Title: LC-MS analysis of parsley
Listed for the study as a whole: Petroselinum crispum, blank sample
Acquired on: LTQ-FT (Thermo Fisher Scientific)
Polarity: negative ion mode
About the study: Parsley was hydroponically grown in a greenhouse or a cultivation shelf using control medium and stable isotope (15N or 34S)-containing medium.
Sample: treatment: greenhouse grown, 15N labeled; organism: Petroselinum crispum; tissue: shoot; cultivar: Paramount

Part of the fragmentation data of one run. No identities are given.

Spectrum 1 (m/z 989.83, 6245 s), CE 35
++, 10 to 30%: m/z 760.00
+++, 30 to 70%: m/z 561.37 644.86 857.58 933.71 945.72 971.74
++++, over 70%: m/z 761.40 956.12 973.82

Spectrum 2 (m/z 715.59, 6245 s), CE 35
+, up to 10%: m/z 519.36
+++, 30 to 70%: m/z 461.32
++++, over 70%: m/z 699.65

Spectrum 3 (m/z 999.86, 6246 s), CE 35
++, 10 to 30%: m/z 746.96 845.62 940.03
+++, 30 to 70%: m/z 830.83 852.95 856.37 956.84
++++, over 70%: m/z 872.64 981.90 983.40

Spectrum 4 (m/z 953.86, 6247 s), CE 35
++++, over 70%: m/z 699.65 937.81

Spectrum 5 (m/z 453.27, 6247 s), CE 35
+, up to 10%: m/z 395.36 408.59
++, 10 to 30%: m/z 391.41 409.39
+++, 30 to 70%: m/z 435.24
++++, over 70%: m/z 407.39

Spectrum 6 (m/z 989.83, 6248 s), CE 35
++, 10 to 30%: m/z 300.05 446.06 886.93 911.30 924.68
+++, 30 to 70%: m/z 699.84 704.90 739.61 759.92
++++, over 70%: m/z 972.00

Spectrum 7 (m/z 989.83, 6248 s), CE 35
++, 10 to 30%: m/z 708.49 893.38 910.44 928.68 937.96 953.04 954.73 957.73 971.58
++++, over 70%: m/z 973.79

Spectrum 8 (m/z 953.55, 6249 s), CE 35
+++, 30 to 70%: m/z 699.61
++++, over 70%: m/z 937.91

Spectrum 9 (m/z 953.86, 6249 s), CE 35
++++, over 70%: m/z 699.60 937.80

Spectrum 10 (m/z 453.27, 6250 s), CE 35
+, up to 10%: m/z 393.46 395.11 408.47
++, 10 to 30%: m/z 391.54 409.42 434.72
+++, 30 to 70%: m/z 435.44
++++, over 70%: m/z 407.34

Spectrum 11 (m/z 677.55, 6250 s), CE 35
++, 10 to 30%: m/z 589.64 593.12 613.10 617.60 631.42 632.56 633.55 641.45
+++, 30 to 70%: m/z 615.66
++++, over 70%: m/z 659.57

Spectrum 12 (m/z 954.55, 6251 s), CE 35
+++, 30 to 70%: m/z 700.67 938.85
++++, over 70%: m/z 699.60 937.81

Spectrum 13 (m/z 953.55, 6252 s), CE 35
+++, 30 to 70%: m/z 699.63
++++, over 70%: m/z 937.90

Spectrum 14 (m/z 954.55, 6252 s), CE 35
+++, 30 to 70%: m/z 700.66 938.93
++++, over 70%: m/z 699.56 937.79

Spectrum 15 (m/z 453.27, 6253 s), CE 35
+, up to 10%: m/z 395.30 408.50 434.43
++, 10 to 30%: m/z 391.40 409.40
+++, 30 to 70%: m/z 435.46
++++, over 70%: m/z 407.32

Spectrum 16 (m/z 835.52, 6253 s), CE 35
++, 10 to 30%: m/z 507.43 775.00 775.83 777.52 791.60
+++, 30 to 70%: m/z 789.28 817.96 819.58 820.67
++++, over 70%: m/z 817.23

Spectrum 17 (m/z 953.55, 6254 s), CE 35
+++, 30 to 70%: m/z 699.64
++++, over 70%: m/z 937.80

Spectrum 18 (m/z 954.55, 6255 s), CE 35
++, 10 to 30%: m/z 700.66
+++, 30 to 70%: m/z 938.80
++++, over 70%: m/z 699.58 937.83

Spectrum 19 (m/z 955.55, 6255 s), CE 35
+, up to 10%: m/z 701.67
++, 10 to 30%: m/z 699.82 939.91
+++, 30 to 70%: m/z 700.62
++++, over 70%: m/z 938.80

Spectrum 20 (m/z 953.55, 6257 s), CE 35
+, up to 10%: m/z 701.64
++, 10 to 30%: m/z 699.77 939.89
+++, 30 to 70%: m/z 700.62
++++, over 70%: m/z 938.82

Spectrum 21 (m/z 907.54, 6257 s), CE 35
+++, 30 to 70%: m/z 397.25 633.62 761.95 785.80 845.70 847.39 871.79 891.69
++++, over 70%: m/z 889.18 889.84

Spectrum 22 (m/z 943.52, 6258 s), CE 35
++, 10 to 30%: m/z 477.58 529.61 689.83 703.96 880.23 907.03 923.85 926.18 927.08
++++, over 70%: m/z 925.21

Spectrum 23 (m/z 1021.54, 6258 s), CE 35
+++, 30 to 70%: m/z 564.40 767.62 769.58 847.75 861.50 946.65 992.80 1021.47
++++, over 70%: m/z 835.81 977.56

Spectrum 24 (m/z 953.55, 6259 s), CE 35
+, up to 10%: m/z 701.62
++, 10 to 30%: m/z 699.56 939.96
+++, 30 to 70%: m/z 700.62
++++, over 70%: m/z 938.84

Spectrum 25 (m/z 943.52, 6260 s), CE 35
++, 10 to 30%: m/z 565.62 629.40 633.69 646.84 737.78 855.98
+++, 30 to 70%: m/z 415.11 907.32 925.94
++++, over 70%: m/z 926.91

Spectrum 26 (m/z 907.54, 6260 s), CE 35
++, 10 to 30%: m/z 537.86 629.38 647.80 831.62
+++, 30 to 70%: m/z 589.85 847.36 863.71 889.58 891.66
++++, over 70%: m/z 804.01

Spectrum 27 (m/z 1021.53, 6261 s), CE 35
+++, 30 to 70%: m/z 389.66 700.62 921.57 994.28 1006.66
++++, over 70%: m/z 777.71 791.02 1003.07 1003.83 1005.71

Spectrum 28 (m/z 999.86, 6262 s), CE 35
++, 10 to 30%: m/z 325.63 744.96 817.08 927.58
+++, 30 to 70%: m/z 497.56 899.91 955.91 981.51
++++, over 70%: m/z 982.44 1000.25

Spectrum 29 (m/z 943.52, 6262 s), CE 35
++, 10 to 30%: m/z 379.08 628.69 647.37 881.58 899.18 926.88 943.86
+++, 30 to 70%: m/z 397.28 907.24
++++, over 70%: m/z 925.68

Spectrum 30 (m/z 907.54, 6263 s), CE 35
++, 10 to 30%: m/z 817.83
+++, 30 to 70%: m/z 397.30 659.63 733.52 835.91 889.40 891.58 907.38
++++, over 70%: m/z 379.18 847.55

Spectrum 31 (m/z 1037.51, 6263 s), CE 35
+++, 30 to 70%: m/z 706.57 784.53 855.05 962.29 1002.41 1017.76 1020.66
++++, over 70%: m/z 703.92 975.10 981.34

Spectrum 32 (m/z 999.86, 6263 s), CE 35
++, 10 to 30%: m/z 435.24 451.77 707.52 855.89 869.58 958.12 984.63
+++, 30 to 70%: m/z 446.25 899.67
++++, over 70%: m/z 983.68

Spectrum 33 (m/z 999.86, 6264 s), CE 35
++, 10 to 30%: m/z 312.55 669.56 772.84 773.55 886.33 954.41 955.48
+++, 30 to 70%: m/z 982.55
++++, over 70%: m/z 981.69 999.85

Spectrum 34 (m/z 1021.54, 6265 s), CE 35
+++, 30 to 70%: m/z 579.55 671.30 735.55 908.37 977.81
++++, over 70%: m/z 581.23 743.59 941.02 1002.89 1004.03

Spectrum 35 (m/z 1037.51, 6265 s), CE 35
++, 10 to 30%: m/z 895.91 921.83 1019.84
+++, 30 to 70%: m/z 640.79 747.57 797.02 957.56 977.77 992.96
++++, over 70%: m/z 1022.76

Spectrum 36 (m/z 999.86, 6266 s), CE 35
+++, 30 to 70%: m/z 627.48 689.70 853.56 898.07 921.76 935.83 955.85 983.39
++++, over 70%: m/z 957.92 984.21

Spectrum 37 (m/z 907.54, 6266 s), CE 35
+++, 30 to 70%: m/z 467.70 655.09 658.47 862.40 878.35 890.70
++++, over 70%: m/z 522.56 892.83 893.92 907.65

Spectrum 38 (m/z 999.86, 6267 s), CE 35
+, up to 10%: m/z 782.91 825.34 911.71
++, 10 to 30%: m/z 358.27 727.79 842.38 941.86
+++, 30 to 70%: m/z 982.24 999.67
++++, over 70%: m/z 981.46

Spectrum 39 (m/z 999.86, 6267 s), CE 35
++, 10 to 30%: m/z 591.36 739.32 873.50 966.60
+++, 30 to 70%: m/z 794.07 818.54 874.41 961.06 983.37
++++, over 70%: m/z 982.26

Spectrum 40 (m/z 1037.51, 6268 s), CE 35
++, 10 to 30%: m/z 341.53 785.87
+++, 30 to 70%: m/z 782.73 783.69 837.66 849.67 883.43 951.33 965.35
++++, over 70%: m/z 977.73

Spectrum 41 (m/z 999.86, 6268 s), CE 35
+++, 30 to 70%: m/z 761.49 841.49 921.84 943.70 957.48 958.16
++++, over 70%: m/z 649.70 910.11 983.61 984.72

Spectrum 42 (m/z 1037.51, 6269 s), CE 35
+++, 30 to 70%: m/z 758.05 766.35 789.58 817.50 847.44 851.61 978.03 996.09
++++, over 70%: m/z 856.39 1037.43

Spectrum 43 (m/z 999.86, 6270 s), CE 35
++, 10 to 30%: m/z 507.64 665.56 939.19 972.90
+++, 30 to 70%: m/z 518.57 780.50 920.89 981.77
++++, over 70%: m/z 982.70 983.79

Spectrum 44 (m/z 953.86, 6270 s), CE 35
++++, over 70%: m/z 699.68 937.81

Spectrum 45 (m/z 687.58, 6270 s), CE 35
+, up to 10%: m/z 643.63 644.43 670.36
++, 10 to 30%: m/z 641.33
++++, over 70%: m/z 642.65

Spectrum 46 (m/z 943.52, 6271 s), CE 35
++, 10 to 30%: m/z 343.14 416.08 645.86 759.83 823.97 872.99
+++, 30 to 70%: m/z 671.20 899.50 926.07
++++, over 70%: m/z 926.78

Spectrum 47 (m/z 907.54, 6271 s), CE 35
+++, 30 to 70%: m/z 655.95 694.71 711.79 732.75 788.73 804.72 848.55 870.75
++++, over 70%: m/z 430.98 659.13

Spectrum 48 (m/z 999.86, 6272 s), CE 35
++, 10 to 30%: m/z 606.69 915.38 931.22 981.02
+++, 30 to 70%: m/z 680.96 741.09 826.57 919.82 983.90
++++, over 70%: m/z 982.85

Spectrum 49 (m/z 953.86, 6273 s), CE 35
++++, over 70%: m/z 699.64 937.84

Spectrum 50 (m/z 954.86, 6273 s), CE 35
++, 10 to 30%: m/z 699.59
+++, 30 to 70%: m/z 700.59
++++, over 70%: m/z 938.81

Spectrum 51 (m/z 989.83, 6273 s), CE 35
++++, over 70%: m/z 669.83 915.29 930.00 972.09

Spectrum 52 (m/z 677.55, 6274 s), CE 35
+, up to 10%: m/z 619.60
++, 10 to 30%: m/z 617.33 631.60 632.84 633.58 641.56
+++, 30 to 70%: m/z 593.10 615.66
++++, over 70%: m/z 613.01 659.57

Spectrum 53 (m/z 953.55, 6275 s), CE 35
+, up to 10%: m/z 937.25
++++, over 70%: m/z 699.55 937.87

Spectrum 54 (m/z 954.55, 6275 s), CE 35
++, 10 to 30%: m/z 700.61
+++, 30 to 70%: m/z 938.83
++++, over 70%: m/z 699.65 937.84

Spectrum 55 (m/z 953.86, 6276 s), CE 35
++++, over 70%: m/z 699.58 937.93

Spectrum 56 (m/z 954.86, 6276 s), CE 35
++, 10 to 30%: m/z 699.75
+++, 30 to 70%: m/z 700.63
++++, over 70%: m/z 938.80

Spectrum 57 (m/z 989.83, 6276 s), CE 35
++, 10 to 30%: m/z 945.65
+++, 30 to 70%: m/z 899.84 962.40 970.98
++++, over 70%: m/z 607.50 972.33

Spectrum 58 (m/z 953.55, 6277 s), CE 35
+++, 30 to 70%: m/z 699.63
++++, over 70%: m/z 937.89

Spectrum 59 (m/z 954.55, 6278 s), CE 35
++, 10 to 30%: m/z 700.64
+++, 30 to 70%: m/z 938.86
++++, over 70%: m/z 699.59 937.83

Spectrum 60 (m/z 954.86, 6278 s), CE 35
++, 10 to 30%: m/z 699.68
+++, 30 to 70%: m/z 700.59
++++, over 70%: m/z 938.78

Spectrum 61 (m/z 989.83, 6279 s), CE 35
++, 10 to 30%: m/z 679.54 931.97
+++, 30 to 70%: m/z 710.62 787.47 971.00
++++, over 70%: m/z 592.33 691.94 972.10

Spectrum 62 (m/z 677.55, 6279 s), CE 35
+, up to 10%: m/z 619.77
++, 10 to 30%: m/z 615.61 617.67 631.63 632.98 633.70 641.64
+++, 30 to 70%: m/z 593.01
++++, over 70%: m/z 613.06 659.62

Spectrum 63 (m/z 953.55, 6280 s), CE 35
++++, over 70%: m/z 699.61 937.86

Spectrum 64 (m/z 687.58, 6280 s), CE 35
+, up to 10%: m/z 642.93
++++, over 70%: m/z 641.65

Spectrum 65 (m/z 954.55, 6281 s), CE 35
++, 10 to 30%: m/z 700.61
+++, 30 to 70%: m/z 938.82
++++, over 70%: m/z 699.61 937.80

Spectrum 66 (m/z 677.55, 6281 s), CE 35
+, up to 10%: m/z 649.65
++, 10 to 30%: m/z 631.61 632.66 641.58 658.50
+++, 30 to 70%: m/z 593.02 615.63 633.66
++++, over 70%: m/z 613.06 659.56

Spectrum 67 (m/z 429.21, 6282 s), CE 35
+, up to 10%: m/z 143.95 160.97 161.99 175.90 409.20
++, 10 to 30%: m/z 158.93 393.26 396.27 414.23
++++, over 70%: m/z 411.16

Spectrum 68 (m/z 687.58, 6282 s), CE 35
+, up to 10%: m/z 669.38
++++, over 70%: m/z 641.66

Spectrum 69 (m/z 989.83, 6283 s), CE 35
++, 10 to 30%: m/z 645.27 902.30
+++, 30 to 70%: m/z 772.19 787.79 846.95 902.99 937.73 946.31 974.61
++++, over 70%: m/z 972.83

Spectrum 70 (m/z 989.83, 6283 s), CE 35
++, 10 to 30%: m/z 943.33 989.57
+++, 30 to 70%: m/z 553.48 603.22 699.46 721.13 765.54 880.75
++++, over 70%: m/z 719.67 971.91

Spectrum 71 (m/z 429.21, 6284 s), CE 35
+, up to 10%: m/z 143.93 161.91 176.94 396.34
++, 10 to 30%: m/z 158.90 175.95 393.28 410.58 414.35
++++, over 70%: m/z 411.28

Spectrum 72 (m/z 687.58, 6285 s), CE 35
+, up to 10%: m/z 643.47
++++, over 70%: m/z 641.68

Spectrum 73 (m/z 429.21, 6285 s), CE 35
+, up to 10%: m/z 158.90 161.86 175.96 176.97
++, 10 to 30%: m/z 143.87 160.92 393.27 396.25 414.31
++++, over 70%: m/z 411.19

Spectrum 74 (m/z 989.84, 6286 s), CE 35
++, 10 to 30%: m/z 430.18 567.57 637.27 644.21 693.11 699.51 891.23 961.50
+++, 30 to 70%: m/z 972.86
++++, over 70%: m/z 973.94

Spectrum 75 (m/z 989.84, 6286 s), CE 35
++, 10 to 30%: m/z 328.77 800.72 906.71
+++, 30 to 70%: m/z 686.67 947.04 954.84
++++, over 70%: m/z 742.66 760.13 972.71 973.96

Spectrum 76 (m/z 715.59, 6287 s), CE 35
+++, 30 to 70%: m/z 461.44
++++, over 70%: m/z 699.60

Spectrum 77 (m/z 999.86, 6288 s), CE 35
+, up to 10%: m/z 943.17 982.11
++, 10 to 30%: m/z 375.51 765.48 831.97 912.08 937.87 939.91 984.92
++++, over 70%: m/z 999.88

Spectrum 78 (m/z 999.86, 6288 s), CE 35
++, 10 to 30%: m/z 619.58 719.17 915.55 938.15 941.66 957.70 963.74 967.06 984.96
++++, over 70%: m/z 983.85

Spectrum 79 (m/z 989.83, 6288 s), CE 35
+++, 30 to 70%: m/z 306.83 330.26 424.67 497.30 699.80 859.32 972.97
++++, over 70%: m/z 872.67 970.81 971.87

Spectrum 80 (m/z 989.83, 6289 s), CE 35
++, 10 to 30%: m/z 773.29 786.76 860.01 915.77 955.85
+++, 30 to 70%: m/z 709.56 835.49 957.44 971.92
++++, over 70%: m/z 973.72

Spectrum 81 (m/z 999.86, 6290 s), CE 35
++, 10 to 30%: m/z 825.99 853.65 980.56 983.02
+++, 30 to 70%: m/z 911.26 925.79 981.58 983.90
++++, over 70%: m/z 982.37 999.68

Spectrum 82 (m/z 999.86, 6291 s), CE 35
+, up to 10%: m/z 566.02 603.41 730.44 938.09
++, 10 to 30%: m/z 717.87 793.65 881.95 958.14
++++, over 70%: m/z 983.39 984.03

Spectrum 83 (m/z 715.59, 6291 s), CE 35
+++, 30 to 70%: m/z 461.43
++++, over 70%: m/z 699.59

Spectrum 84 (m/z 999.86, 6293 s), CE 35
++, 10 to 30%: m/z 428.70 645.01 812.00 814.49 935.75
+++, 30 to 70%: m/z 869.89 955.70
++++, over 70%: m/z 981.70 982.46 999.95

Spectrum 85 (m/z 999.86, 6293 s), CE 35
+, up to 10%: m/z 831.76
++, 10 to 30%: m/z 553.24 595.47 768.08 785.53 844.78 939.86 962.51 984.11
++++, over 70%: m/z 982.83

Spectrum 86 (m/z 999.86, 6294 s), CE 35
++, 10 to 30%: m/z 581.80 771.90 857.83 915.72 941.79 966.03 984.69
+++, 30 to 70%: m/z 715.64 897.89
++++, over 70%: m/z 983.91

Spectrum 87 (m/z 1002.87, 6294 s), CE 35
++, 10 to 30%: m/z 349.28 462.21 633.76 672.33 699.47 786.09 982.89
+++, 30 to 70%: m/z 872.52 972.65
++++, over 70%: m/z 984.88

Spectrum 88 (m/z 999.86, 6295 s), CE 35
+++, 30 to 70%: m/z 381.38 497.68 662.00 670.16 942.45 956.73 982.99 983.71 989.66
++++, over 70%: m/z 966.31

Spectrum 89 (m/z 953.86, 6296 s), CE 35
++++, over 70%: m/z 699.67 937.80

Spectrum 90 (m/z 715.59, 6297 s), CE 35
+++, 30 to 70%: m/z 461.38
++++, over 70%: m/z 699.59

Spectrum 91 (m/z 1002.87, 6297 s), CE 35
++, 10 to 30%: m/z 958.52
+++, 30 to 70%: m/z 433.46 465.29 685.96 775.08 898.83 955.55 967.78
++++, over 70%: m/z 984.90 997.81

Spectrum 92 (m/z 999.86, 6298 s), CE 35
++, 10 to 30%: m/z 576.11 909.07 941.91 983.66
+++, 30 to 70%: m/z 489.33 628.67 824.79 956.45 999.64
++++, over 70%: m/z 982.90

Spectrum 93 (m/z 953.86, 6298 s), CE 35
++++, over 70%: m/z 699.63 937.83

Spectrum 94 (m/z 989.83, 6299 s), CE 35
++, 10 to 30%: m/z 632.07 955.65
++++, over 70%: m/z 971.89

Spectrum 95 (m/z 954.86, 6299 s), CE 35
++, 10 to 30%: m/z 699.57
+++, 30 to 70%: m/z 700.63
++++, over 70%: m/z 938.88

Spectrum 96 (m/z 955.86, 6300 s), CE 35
+, up to 10%: m/z 699.86
++, 10 to 30%: m/z 939.31
+++, 30 to 70%: m/z 700.64 701.57
++++, over 70%: m/z 940.00

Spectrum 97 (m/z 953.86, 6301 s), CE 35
++++, over 70%: m/z 699.60 937.86

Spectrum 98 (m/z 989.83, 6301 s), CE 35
+++, 30 to 70%: m/z 623.43 661.95 759.75 928.51 929.80
++++, over 70%: m/z 699.88 817.74 873.51 953.54 971.51

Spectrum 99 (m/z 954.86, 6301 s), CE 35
++, 10 to 30%: m/z 699.61
+++, 30 to 70%: m/z 700.68
++++, over 70%: m/z 938.78

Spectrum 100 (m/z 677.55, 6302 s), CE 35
+, up to 10%: m/z 573.61 658.32
++, 10 to 30%: m/z 593.11 615.68 619.66 631.54 641.67
+++, 30 to 70%: m/z 633.31
++++, over 70%: m/z 612.92 659.48

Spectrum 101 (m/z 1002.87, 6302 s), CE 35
++, 10 to 30%: m/z 549.80 687.30 760.69 888.94 892.14 958.44 987.18
+++, 30 to 70%: m/z 552.84 984.00
++++, over 70%: m/z 985.01

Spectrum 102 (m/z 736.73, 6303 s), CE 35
++, 10 to 30%: m/z 634.71
+++, 30 to 70%: m/z 206.97 409.56 573.42 580.13 620.44 624.70
++++, over 70%: m/z 623.29

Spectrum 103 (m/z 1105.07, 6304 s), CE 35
++, 10 to 30%: m/z 1087.49
+++, 30 to 70%: m/z 746.74 804.23 959.54 973.78 1059.16 1068.71
++++, over 70%: m/z 733.04 772.76 1085.81

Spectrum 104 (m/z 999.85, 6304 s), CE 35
+++, 30 to 70%: m/z 669.54 673.25
++++, over 70%: m/z 981.67

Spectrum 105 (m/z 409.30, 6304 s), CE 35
+, up to 10%: m/z 251.29 319.10 352.43
++, 10 to 30%: m/z 365.07
+++, 30 to 70%: m/z 252.07
++++, over 70%: m/z 391.26

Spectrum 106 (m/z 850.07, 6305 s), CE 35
++, 10 to 30%: m/z 804.78
+++, 30 to 70%: m/z 598.16 719.62 805.57 831.77
++++, over 70%: m/z 833.38

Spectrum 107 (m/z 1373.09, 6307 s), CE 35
+++, 30 to 70%: m/z 1285.02
++++, over 70%: m/z 1336.69

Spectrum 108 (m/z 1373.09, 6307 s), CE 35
++++, over 70%: m/z 1227.97 1274.23 1285.32

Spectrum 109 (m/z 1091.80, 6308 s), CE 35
++, 10 to 30%: m/z 715.55 942.49 945.23 946.91 1017.22 1031.68 1045.93 1068.36 1091.59
++++, over 70%: m/z 1045.24

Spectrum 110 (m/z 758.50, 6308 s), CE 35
+, up to 10%: m/z 684.43 714.46
++++, over 70%: m/z 712.54

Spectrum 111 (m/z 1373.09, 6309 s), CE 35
+, up to 10%: m/z 990.09 1256.83
++, 10 to 30%: m/z 1256.16 1284.28 1286.16 1300.74 1328.50 1335.90 1345.45
++++, over 70%: m/z 1228.40

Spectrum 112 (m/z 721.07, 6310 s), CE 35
+, up to 10%: m/z 603.11
++, 10 to 30%: m/z 676.14
+++, 30 to 70%: m/z 575.00
++++, over 70%: m/z 646.91 676.92

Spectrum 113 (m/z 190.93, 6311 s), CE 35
++++, over 70%: m/z 146.86

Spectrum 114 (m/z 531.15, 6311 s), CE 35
+, up to 10%: m/z 487.82
++, 10 to 30%: m/z 475.30 486.81 500.52
+++, 30 to 70%: m/z 457.16 519.00
++++, over 70%: m/z 501.13

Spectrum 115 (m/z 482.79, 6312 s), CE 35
+, up to 10%: m/z 190.90
++, 10 to 30%: m/z 438.72
++++, over 70%: m/z 336.77

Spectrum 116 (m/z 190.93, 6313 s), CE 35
++++, over 70%: m/z 146.94

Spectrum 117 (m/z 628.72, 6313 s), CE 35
++, 10 to 30%: m/z 481.98
+++, 30 to 70%: m/z 336.83
++++, over 70%: m/z 482.63

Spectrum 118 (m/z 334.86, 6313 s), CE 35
+, up to 10%: m/z 144.90 146.99 190.27 260.74 290.00 316.82
+++, 30 to 70%: m/z 188.88 191.01
++++, over 70%: m/z 290.84
